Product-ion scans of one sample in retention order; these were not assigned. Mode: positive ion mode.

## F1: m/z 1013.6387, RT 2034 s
393.3625:15 643.2913:100 694.3668:3 786.8947:3 851.5011:2 852.8138:3 879.8932:4 883.4860:2 893.5602:2 928.6752:4 929.3354:5 939.5801:2 941.4016:4 955.4691:3 957.3519:9 969.7933:3 977.6223:6 980.4474:3 994.5211:2 995.6587:14 1000.3068:2 1004.5331:2

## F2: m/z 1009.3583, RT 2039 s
896.3235:4 897.2650:23 951.3318:2 952.3754:18 953.2971:100 954.0491:3

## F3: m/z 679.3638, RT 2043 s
184.0982:34 313.3622:12 385.3058:5 461.3289:8 473.3846:12 474.1684:7 488.2949:12 503.5064:6 535.3741:7 590.5610:10 602.9750:7 605.3238:5 618.5635:12 619.5842:12 620.6592:5 621.5365:16 635.8143:14 644.0396:24 660.4765:10 661.4388:100 662.5443:39 670.5652:29

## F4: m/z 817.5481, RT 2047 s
106.8820:4 120.9663:11 163.1119:22 184.0730:100 185.0768:14 201.2375:3 211.1504:4 219.1741:89 332.6653:4 336.0574:4 337.2732:9 339.2858:5 359.2538:4 361.2670:6 388.2661:3 457.2323:12 481.2281:11 509.1664:5 557.9438:4 607.9383:4

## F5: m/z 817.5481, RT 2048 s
184.0255:8 219.1586:7 283.0781:3 431.1056:4 457.2359:19 459.2342:11 479.2717:18 481.2924:20 507.2503:11 535.7089:4 576.3400:96 631.5720:17 632.3347:100 687.7953:3 688.5360:22 719.7198:4 756.9174:3 758.5867:9 781.6171:3 799.5933:37 800.7522:3 808.8766:3

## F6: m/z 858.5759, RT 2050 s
184.0276:68 434.8323:8 504.4245:12 506.8897:20 510.7884:10 542.2645:8 598.6288:10 675.5417:12 678.5791:12 701.3989:10 717.3688:11 771.6115:29 787.3539:8 790.6528:8 798.5555:24 799.6333:26 800.5780:11 802.5048:16 815.5348:13 822.5447:11 840.6378:100 841.6428:28

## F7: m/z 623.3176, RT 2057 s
147.1166:2 215.1428:2 216.1461:3 223.0517:2 271.2053:3 272.2088:5 273.2121:3 279.1142:3 280.1180:3 281.1192:1 335.1764:2 336.1809:3 337.1837:2 378.0945:1 433.1545:3 434.1571:13 435.1593:12 454.1272:2 455.1283:2 510.1882:3 511.1904:7 623.3165:100

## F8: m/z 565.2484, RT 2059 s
215.1418:4 241.1749:4 271.1976:9 279.0754:5 335.1716:17 423.4993:4 424.3850:12 453.1059:7 504.6060:2 505.3973:3 509.2220:100 546.4986:12 547.4225:34 548.4490:5

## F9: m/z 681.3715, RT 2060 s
384.2534:25 394.2629:46 433.7642:30 441.2690:30 455.4349:24 519.4474:29 527.7872:53 531.0585:38 535.7179:69 558.5107:38 583.7750:31 596.2776:31 602.9837:52 605.3524:32 608.1458:38 617.7736:29 625.2571:48 627.1573:27 636.7765:52 662.5823:46 663.4873:100 664.3347:64

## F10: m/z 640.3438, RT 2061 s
221.2280:10 284.3068:35 374.7983:11 384.3192:44 385.4682:11 423.4732:22 467.3693:17 468.4035:10 487.0452:39 516.2933:20 518.2132:13 521.5310:37 543.0443:47 583.2986:26 584.3613:100 585.2946:32 596.3746:30 597.0424:69 598.0460:44 604.0211:9 623.3453:11 625.2952:22

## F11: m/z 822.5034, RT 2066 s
386.1622:38 604.3526:100 763.5171:7 804.6268:3

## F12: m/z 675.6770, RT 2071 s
184.0740:10 185.0670:3 213.0915:2 233.2572:2 321.2051:4 338.3176:100 379.1402:3 432.2450:2 478.5050:3 498.2691:2 529.1397:3 543.4053:3 577.4030:2 590.3517:4 600.2684:2 617.6014:3 619.4048:5 640.5353:4 647.3845:3 653.8386:4 657.4404:12 658.3384:6

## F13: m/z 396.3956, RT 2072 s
101.1269:5 129.8630:5 145.0337:5 159.0804:12 169.0648:6 205.0422:7 223.0515:100 241.0626:37 241.1340:5 270.8008:5

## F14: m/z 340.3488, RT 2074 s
213.1701:2 227.2368:2 242.2487:2 255.2445:2 256.2961:3 270.3296:2 284.2400:3 303.3070:3 304.3529:2 305.2951:48 322.2532:5 323.2912:100 340.3474:13

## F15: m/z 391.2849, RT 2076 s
113.0635:32 148.9767:83 167.0093:18 251.1318:3 261.0126:29 279.1459:100 373.4018:9 374.3405:2

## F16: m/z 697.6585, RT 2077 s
191.1028:6 513.2307:9 514.5875:8 523.2454:6 547.5301:8 561.7083:5 567.5731:6 573.3882:8 577.6924:19 593.4885:6 599.6320:100 612.2463:11 623.6047:7 635.5502:12 637.4750:27 638.5165:10 655.3771:9 656.5825:6 666.7433:7 679.4180:24 680.6176:8 681.6384:8

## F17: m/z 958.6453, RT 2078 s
621.3981:100 675.4683:5 718.3666:6 764.5966:6 796.4886:5 797.6875:8 813.6460:5 838.8073:7 871.5881:9 872.6957:10 873.7552:17 898.4839:6 899.4498:16 900.4696:9 913.2355:5 915.2765:12 922.4684:7 923.8561:6 927.6296:8 934.8058:5 940.6117:9 941.4232:17

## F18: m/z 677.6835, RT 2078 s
93.0220:6 95.8784:5 134.0919:6 156.8036:5 184.0731:100 219.2695:5 265.2299:5 323.7804:6 413.7307:5

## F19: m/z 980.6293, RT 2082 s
383.3077:37 429.0803:18 643.3422:61 653.4728:34 676.3378:17 681.5749:39 724.5830:17 842.5427:19 858.4861:17 893.5846:26 895.4778:49 896.4678:16 917.6995:34 920.6483:31 921.8712:25 922.7113:37 936.5787:21 937.5548:27 942.3108:36 960.3472:20 962.6099:100 963.6036:22

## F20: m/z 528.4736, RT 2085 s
288.0834:8 296.0982:8 329.2104:17 338.1461:10 339.1842:7 342.1247:10 353.3394:17 366.2000:10 382.4195:9 383.3802:10 387.3929:15 443.1296:23 443.8364:9 454.5392:10 468.2744:38 470.4808:30 482.4833:14 492.4298:14 493.3897:12 506.8403:11 510.3750:88 511.3348:100

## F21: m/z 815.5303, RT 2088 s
184.0222:78 409.2217:17 435.4022:16 459.2585:79 460.1411:27 461.2474:100 463.2757:58 464.3770:17 485.2949:19 486.3385:13 569.4159:16 630.6392:14 674.6655:21 686.4722:44 692.7163:16 695.3037:14 717.6373:30 755.3744:39 756.5070:41 779.7181:18 797.6843:78 798.7062:27

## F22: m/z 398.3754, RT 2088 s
154.9355:84 224.0242:38 232.1638:43 233.2280:58 265.2443:33 273.1906:100 294.3385:38 300.0898:16 309.8262:59 319.3934:35 328.2540:46 341.2393:29 354.2639:77 355.9033:59 366.9273:39 381.2752:87

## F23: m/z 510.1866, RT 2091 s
104.1071:18 184.0739:3 223.0514:14 224.0550:13 237.0790:100 238.0798:31 239.0755:72 279.1136:2 280.1172:2 313.0944:3 398.0637:3 454.1255:14 510.1890:13

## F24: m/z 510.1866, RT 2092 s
237.0309:11 238.0517:5 239.0623:11 454.1748:3 460.2700:3 461.1390:100 492.3350:2

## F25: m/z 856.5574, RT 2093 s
184.0959:74 283.0507:100 474.7499:10 500.1947:8 508.4297:7 574.3315:29 595.5204:20 596.5494:65 636.6130:9 671.5664:30 687.7751:11 716.5198:9 769.5498:55 781.4109:8 796.5874:29 797.7380:38 800.5200:20 813.0587:20 827.2904:11 829.6063:13 838.6105:35 839.7549:12

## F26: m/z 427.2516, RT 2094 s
128.9834:11 164.9102:4 178.9616:37 247.0096:54 261.0249:59 262.9864:3 269.1461:100 279.0095:2 287.1419:24 315.2490:2 329.0748:80 345.0690:2 347.1131:3 409.2775:9 410.2639:2 411.1832:3 427.2570:64

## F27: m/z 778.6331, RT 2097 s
184.1021:28 333.7733:9 415.3078:8 496.4015:11 530.4893:7 575.3671:6 586.4343:7 595.5688:18 619.5917:13 637.5670:7 638.4863:8 683.5007:16 691.4342:9 704.5643:11 718.8501:14 719.6251:38 720.3059:7 750.6450:9 757.1584:9 760.6068:100 761.4713:13 768.9713:6

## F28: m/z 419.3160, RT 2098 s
71.1045:4 85.1025:9 99.0719:3 113.1344:11 127.0508:53 141.1582:11 149.0103:4 261.0546:21 275.0901:100 279.1939:7 289.0621:27 293.1725:20 307.1834:4

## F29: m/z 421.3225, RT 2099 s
85.1172:11 113.1249:15 127.1037:50 141.1826:14 231.0282:12 262.2346:10 263.0177:11 267.2744:10 275.1495:25 276.2149:41 277.1270:50 291.1489:43 294.2691:18 295.2724:27 333.3073:9 361.0351:22 361.6837:9 376.4157:10 378.1745:11 379.4329:17 403.2949:100 404.3529:15

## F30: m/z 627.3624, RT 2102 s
259.1647:7 269.2126:20 283.1697:8 286.0661:10 303.9193:8 311.1225:16 325.1368:7 341.3003:100 342.3063:15 353.1359:14 429.5159:21 450.9626:23 505.3156:69 535.1255:16 540.2140:12 541.0295:37 549.5318:14 569.2937:18 584.9186:10 608.2792:12 609.1313:31 609.9134:15

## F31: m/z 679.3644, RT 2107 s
184.1410:36 291.2600:7 297.2611:7 381.2842:9 447.2509:11 505.3995:13 535.2794:9 559.3086:8 561.1460:13 591.4721:10 594.4521:10 619.1961:17 621.2239:8 623.2407:12 627.9050:8 634.9834:11 641.2020:9 647.3091:15 660.8621:32 661.6630:100 662.4980:93 663.8264:8

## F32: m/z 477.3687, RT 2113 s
166.1217:10 197.0728:12 221.2062:20 280.0783:8 318.1713:9 329.1999:13 341.3395:9 349.0017:11 377.8096:9 387.3610:35 395.3560:17 397.0085:10 416.0381:12 417.2525:49 419.2574:39 420.1858:19 421.2328:21 433.3462:22 434.0176:10 435.4615:23 459.3712:91 460.4150:100

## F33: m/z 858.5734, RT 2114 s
184.0728:99 508.5477:8 576.5540:9 598.5461:12 602.5760:15 640.2910:10 672.7288:9 673.6654:20 676.9619:9 696.3958:10 758.8497:12 768.6047:10 771.5065:45 776.3726:8 798.5012:23 799.5927:38 800.9055:11 822.8728:10 826.7019:14 840.5320:100 841.5933:29 849.3181:16

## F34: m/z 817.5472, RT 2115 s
120.9662:48 140.1282:5 184.0731:100 185.0771:6 195.0037:9 208.2655:5 283.0187:16 287.9944:5 293.9904:5 313.2730:67 339.2919:6 342.9195:5 385.2734:48 407.2559:56 433.2326:29 475.9191:6 502.1023:6 505.2314:38 564.7072:5 590.9421:5 612.7829:5 723.7198:5

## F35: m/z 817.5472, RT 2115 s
283.0896:3 313.2413:6 407.3108:4 433.2525:29 459.2837:3 461.2672:2 479.2260:6 481.2623:3 505.2643:100 507.3405:5 631.6836:2 632.5735:4 688.5618:5 758.5883:7 799.6442:24 800.7528:4

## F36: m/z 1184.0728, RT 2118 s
574.9686:37 603.1983:100 610.8296:21 675.2041:17 703.0339:26 830.4899:21 840.5183:24 855.2335:19 900.5850:30 1042.5206:17 1083.2490:24 1100.2614:35 1136.5955:25 1138.2555:51 1139.8181:39 1154.4845:43 1157.4449:25 1160.2439:20 1162.9578:16 1166.1066:26 1177.1804:35 1179.1046:33

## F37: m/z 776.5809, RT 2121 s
183.9504:57 186.1188:2 591.5327:7 604.3634:3 635.6893:3 717.4712:5 758.5844:100 764.5634:4

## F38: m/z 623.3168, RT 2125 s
159.0476:5 215.1663:7 241.2209:8 263.2590:4 272.0385:8 273.3111:5 314.1058:5 335.2163:12 337.2547:100 343.2113:5 433.1576:14 434.2025:9 435.1637:20 510.2356:7 511.2565:20 557.6569:5 563.3106:6 565.4236:5 566.3878:17 567.3496:55 605.0505:17 605.7395:6

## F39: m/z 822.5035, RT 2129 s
386.1484:32 604.3674:100 763.5632:5

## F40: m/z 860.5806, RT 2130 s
184.0127:7 510.5493:12 518.5162:11 520.6499:7 536.7402:11 653.8083:6 657.1417:9 662.4996:7 664.4877:8 672.5701:8 675.6543:49 677.7903:11 742.5634:11 773.6141:56 775.6255:13 800.5973:8 801.6425:32 810.6390:9 824.8740:14 828.8663:19 842.6603:100 843.7085:19

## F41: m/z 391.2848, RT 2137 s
149.0175:73 167.0288:15 261.1214:20 279.1225:100 373.3926:6

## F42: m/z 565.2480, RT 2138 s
171.0410:8 307.0320:2 335.2528:3 363.1079:4 370.9966:4 397.0381:2 424.4371:5 453.1563:4 509.1786:100 535.1902:11 546.5052:6 547.4209:21 548.4957:8

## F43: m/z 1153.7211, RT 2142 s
602.3700:67 638.4283:29 672.9731:16 715.0129:10 737.0929:13 748.4512:9 837.5851:34 868.8092:10 910.1125:45 943.8057:36 973.2977:30 1047.8955:18 1068.7637:68 1093.7189:100 1104.5387:56 1107.5568:78 1118.1035:27 1123.7222:62 1134.3192:12 1141.5814:42

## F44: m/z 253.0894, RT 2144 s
107.0131:2 109.1242:2 135.1388:3 151.1584:10 165.0979:4 169.0562:13 175.0654:17 176.9548:22 177.8864:2 178.9394:5 183.1872:5 191.1849:3 192.9822:32 193.9827:4 195.0268:69 207.2398:11 210.9747:91 217.2227:22 221.1042:2 225.2479:12 235.1577:100 236.1975:3

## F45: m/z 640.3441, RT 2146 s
311.3341:88 338.0002:13 339.9668:52 402.1928:45 415.2261:24 424.3120:51 456.8427:37 457.5265:27 506.7921:14 580.1038:36 581.3563:14 582.1950:36 584.5165:100 596.5452:17 597.3680:66 609.7839:34 611.5212:14 620.2134:68 621.7957:97 626.9341:17 628.2762:16 631.7539:41

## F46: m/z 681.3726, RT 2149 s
184.1578:27 311.9038:33 395.2828:22 417.1750:29 464.4382:21 486.9343:30 533.7271:25 535.4907:41 547.4526:21 557.6135:28 561.6136:31 576.4145:22 584.1934:21 620.9606:32 635.3885:37 638.1888:53 638.8516:21 645.2416:50 663.2736:100 664.3489:30 669.2555:42 672.5008:40

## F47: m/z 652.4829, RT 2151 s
184.0889:57 186.1785:13 220.1952:22 226.1824:22 279.9709:14 290.8229:16 329.1541:17 334.1880:45 353.3070:28 361.6924:61 443.7596:29 463.2065:14 507.0654:14 512.2489:30 527.3409:22 549.3759:13 555.0485:22 570.4756:31 571.2450:34 597.3773:30 611.5085:18 634.9005:100

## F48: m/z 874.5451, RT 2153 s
184.0894:11 490.5104:10 551.5864:5 646.7024:6 684.5215:6 686.9006:9 689.7887:80 691.7405:5 697.5024:5 754.7522:6 756.6467:9 772.4458:5 787.5356:21 788.3488:5 800.8097:6 814.5543:5 815.6094:41 816.6393:6 838.8933:9 842.5283:6 856.6785:100 857.8320:19

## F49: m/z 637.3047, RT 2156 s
427.3933:3 513.8910:2 581.2599:100 582.1588:6 618.7031:2 619.6186:5

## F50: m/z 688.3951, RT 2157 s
294.9508:20 347.2708:22 349.7361:47 388.4644:30 415.0213:19 421.3720:24 459.2924:23 499.2171:28 505.4587:24 515.7012:18 527.7717:19 560.6915:35 585.3263:20 602.6950:22 613.4276:44 628.2437:67 629.4496:100 631.0410:37 632.0759:16 670.4835:77 671.2256:39 674.8184:29

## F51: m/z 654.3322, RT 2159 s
310.3761:18 323.8376:23 329.3462:36 342.0126:35 447.1859:42 478.1884:21 510.8776:22 520.2564:36 535.1008:25 549.4251:26 568.2750:34 568.9553:95 582.4405:31 591.2075:31 594.8288:58 595.7729:41 598.1562:46 610.9164:19 611.6110:21 635.2554:46 636.3720:100 637.2896:23

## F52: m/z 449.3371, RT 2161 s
109.1185:8 242.9997:6 251.2382:6 276.3133:6 323.1192:6 347.0325:18 364.3540:6 364.9788:11 377.1076:5 389.2018:34 390.1814:11 391.1883:27 393.2585:15 403.4662:8 404.3284:8 405.1224:6 407.1910:11 427.7458:7 431.2564:100 432.3213:55 433.1365:7 440.5217:7

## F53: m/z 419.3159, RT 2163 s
85.1067:10 113.0775:7 127.0947:49 141.1022:8 148.9506:11 261.0793:25 275.1090:100 279.1611:4 289.0959:28 293.1179:15 307.1427:5

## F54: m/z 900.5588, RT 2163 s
94.9654:6 184.0728:100 208.2446:4 221.1509:6 347.8052:6 382.1022:5 382.9417:5 421.3875:5 428.2218:6 552.8364:5 662.0866:5 704.7200:5 815.4827:7 846.5831:6

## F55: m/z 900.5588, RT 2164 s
499.2496:20 640.9077:19 682.5466:21 715.7850:36 717.7306:13 750.8225:14 758.3330:23 759.3749:14 780.8387:40 798.5958:17 813.5129:60 815.5564:22 826.6644:21 840.2114:46 841.5266:69 843.3339:23 853.3700:17 868.6632:17 882.6172:100 883.4539:69 884.7129:18 892.2125:14

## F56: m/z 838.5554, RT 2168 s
136.8453:5 184.0732:100 207.9967:18 221.1206:4 251.0112:4 262.0607:5 262.8844:5 311.3346:6 382.8407:4 402.1645:21 419.1683:5 509.1995:11 572.8281:5 595.4650:5 602.3209:17 620.3307:24 631.5703:7 700.7775:4 782.4512:5 783.8365:6 802.0103:5

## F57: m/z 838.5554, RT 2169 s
384.1426:11 398.0665:5 402.2148:16 437.2938:38 509.2448:100 527.2836:12 602.3108:30 620.3774:70 653.6086:14 655.5081:13 750.4821:5 751.5513:15 753.6346:8 779.5382:39 794.5178:7 795.5778:5 802.3339:9 806.5685:7 815.6235:5 820.0038:5 820.7268:30 821.7223:13

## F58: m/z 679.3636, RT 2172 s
183.9641:50 293.1187:18 335.9255:20 379.3945:23 421.2584:18 441.3504:13 519.4553:14 571.6248:19 574.4406:14 581.1013:19 590.7856:30 594.0446:28 612.4178:18 615.6077:15 619.1091:15 634.7072:19 636.4166:51 643.6057:22 660.7808:50 661.6746:97 662.5764:100 670.4528:19

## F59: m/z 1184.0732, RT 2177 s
489.4811:21 547.2697:10 575.2591:20 603.0607:43 675.4758:9 703.0762:100 795.5664:10 796.8093:10 831.6284:17 863.8140:13 912.5529:19 966.4913:17 980.6337:14 981.6388:19 1083.9799:21 1121.2850:16 1124.2135:30 1145.4039:12 1147.8297:13 1166.4696:48 1167.2053:36 1170.2299:12

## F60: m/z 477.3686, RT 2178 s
363.2127:4 388.3379:5 394.3346:6 403.3729:3 407.9596:4 414.1843:5 415.3596:3 417.2470:10 418.3564:6 419.2777:12 421.4946:5 432.2725:4 433.1159:7 435.2743:5 447.8756:3 449.3863:3 458.8232:11 459.5475:45 460.3911:41 461.6865:5 468.1944:8 477.3729:100

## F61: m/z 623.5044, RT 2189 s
189.0131:7 203.2101:12 267.2069:8 269.2119:27 280.1786:6 337.2928:100 339.3095:90 341.2887:7 361.4338:7 409.1879:6 433.1208:9 434.2447:22 435.2260:27 510.2611:8 511.2196:20 535.2816:10 549.5705:9 566.4921:24 567.2841:48 568.1556:7 587.3841:8 605.4509:12

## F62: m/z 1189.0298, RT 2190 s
540.3577:10 547.3682:14 597.3336:13 698.6832:14 704.4601:16 828.1213:11 887.3062:12 927.4647:13 1015.4727:13 1018.0951:16 1076.9490:13 1102.9172:37 1103.7535:26 1138.5625:14 1144.7620:18 1152.6604:13 1155.2004:25 1155.8990:14 1160.2356:20 1170.1731:12 1171.2716:100 1187.2196:22

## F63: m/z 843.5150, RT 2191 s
93.0701:3 95.0860:3 120.9662:62 121.1012:3 135.1171:2 176.9921:2 184.0731:34 185.0769:4 195.0026:12 283.0185:11 337.2744:3 339.2891:100 361.2710:10 385.2736:72 407.2555:95 425.2668:3 441.2369:3 459.2480:53 487.2207:4 505.2320:87 507.2463:3 561.4890:2

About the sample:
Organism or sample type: Homo sapiens
Mass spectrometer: LTQ Orbitrap Velos
Study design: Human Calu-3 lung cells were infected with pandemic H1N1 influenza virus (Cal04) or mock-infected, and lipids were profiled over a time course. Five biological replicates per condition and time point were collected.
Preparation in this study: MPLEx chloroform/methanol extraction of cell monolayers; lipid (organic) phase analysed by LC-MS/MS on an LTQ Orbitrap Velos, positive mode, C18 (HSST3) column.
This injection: treatment: mock infection; time: 7 h; strain: Calu-3; extract: MPLEx chloroform/methanol, organic phase (lipids); material: cultured lung cells, lipid extract; method: lipidomics LC-MS/MS, positive mode, C18 column, LTQ Orbitrap Velos
Dataset: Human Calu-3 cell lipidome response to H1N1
